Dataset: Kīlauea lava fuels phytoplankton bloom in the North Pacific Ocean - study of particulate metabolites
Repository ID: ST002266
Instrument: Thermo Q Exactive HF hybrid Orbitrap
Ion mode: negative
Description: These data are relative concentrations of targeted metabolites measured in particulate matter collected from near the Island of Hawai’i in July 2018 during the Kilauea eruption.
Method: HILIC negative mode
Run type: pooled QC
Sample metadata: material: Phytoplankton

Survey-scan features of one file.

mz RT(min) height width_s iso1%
60.9669 18.15 3.1e5 17 -
237.8714 18.15 1.1e5 52 -
61.0019 18.17 3.1e5 14 -
60.9663 18.17 1.7e5 9 -
234.8723 18.17 9.7e4 73 -
200.9116 18.17 7.3e4 9 -
214.0813 18.18 2.6e5 12 -
173.1039 18.18 1.7e5 19 -
151.0394 18.18 5.9e4 5 -
85.0284 18.18 5.6e4 5 -
280.9061 18.23 8.0e4 9 -
245.8934 18.23 7.8e4 7 -
96.9764 18.23 7.5e4 11 -
129.0548 18.25 6.4e4 9 -
224.9272 18.26 8.0e4 30 -
211.2818 18.26 7.1e4 9 -
250.8945 18.28 1.2e5 35 -
279.8898 18.28 1.1e5 74 -
91.0291 18.28 9.5e4 5 -
291.8693 18.29 1.2e5 9 -
61.1146 18.31 2.9e5 4 -
133.9842 18.31 1.5e5 26 -
269.9027 18.31 1.2e5 13 -
191.9752 18.31 9.0e4 24 -
199.1701 18.31 6.9e4 9 -
226.0544 18.32 2.4e5 21 -
61.0095 18.32 1.2e5 28 -
85.0284 18.32 6.5e4 12 -
61.0360 18.34 1.6e5 7 -
271.9007 18.34 9.5e4 33 -
284.3811 18.36 1.1e5 12 -
284.2681 18.36 9.2e4 9 -
249.9121 18.36 7.8e4 8 -
116.9335 18.37 2.3e5 284 -
61.0273 18.37 1.8e5 13 -
334.8642 18.37 1.1e5 30 62
140.9647 18.37 9.9e4 55 -
241.8952 18.40 1.2e5 32 -
117.0183 18.40 9.5e4 29 -
63.9996 18.42 8.6e4 15 -
172.9573 18.42 8.2e4 11 -
148.1124 18.42 6.7e4 8 -
187.9304 18.44 1.1e5 34 -
195.9192 18.44 1.0e5 20 -
250.9246 18.44 8.2e4 16 -
335.8639 18.44 6.3e4 12 -
258.8832 18.45 8.8e4 32 -
234.9474 18.48 1.0e5 42 -
60.9734 18.48 9.5e4 16 -
258.9113 18.48 9.4e4 24 -
303.8769 18.48 7.8e4 11 -
190.9183 18.50 2.5e5 287 -
61.0091 18.50 1.2e5 31 -
192.9339 18.50 6.9e4 11 -
249.9121 18.52 8.4e4 11 -
208.9497 18.53 1.8e5 29 -
214.9334 18.53 1.2e5 30 -
60.9774 18.53 9.5e4 17 -
61.0080 18.55 1.3e5 17 -
61.0103 18.55 8.8e4 6 -
132.0558 18.56 2.3e5 13 -
61.0269 18.56 2.0e5 46 -
320.8638 18.56 8.9e4 7 -
291.8693 18.58 1.3e5 24 -
249.8836 18.58 5.4e4 11 -
100.9845 18.58 5.0e4 11 -
306.9002 18.61 9.4e4 23 -
203.9363 18.61 7.5e4 27 -
312.8759 18.63 1.3e5 13 -
60.8694 18.64 2.6e5 6 -
125.8990 18.64 2.4e5 39 -
192.9720 18.64 8.9e4 9 -
91.0290 18.66 2.1e5 6 -
117.9277 18.66 1.8e5 49 -
121.0510 18.66 1.3e5 8 -
98.0237 18.68 9.4e4 16 -
60.9741 18.69 1.2e5 28 -
85.0284 18.69 7.3e4 8 -
152.0346 18.71 8.0e4 15 -
277.8909 18.71 7.0e4 5 -
174.9406 18.72 1.6e5 43 -
258.8835 18.72 8.3e4 7 -
61.0023 18.74 2.5e5 5 -
238.8701 18.75 1.1e5 71 -
224.9149 18.75 7.2e4 9 -
103.0390 18.77 7.3e4 31 -
171.1385 18.79 1.2e5 32 -
95.9791 18.80 1.1e5 14 -
160.9786 18.80 9.8e4 12 -
78.9579 18.82 1.1e5 15 -
192.9340 18.82 6.6e4 10 -
212.8344 18.83 6.5e4 28 -
191.9754 18.83 6.0e4 9 -
125.8991 18.85 2.2e5 19 -
61.0270 18.85 1.9e5 21 -
158.9247 18.85 1.8e5 10 -
260.8615 18.85 7.6e4 8 -
214.0807 18.87 2.5e5 28 -
560.8769 18.87 9.3e4 17 -
107.0353 18.88 2.9e5 8 -
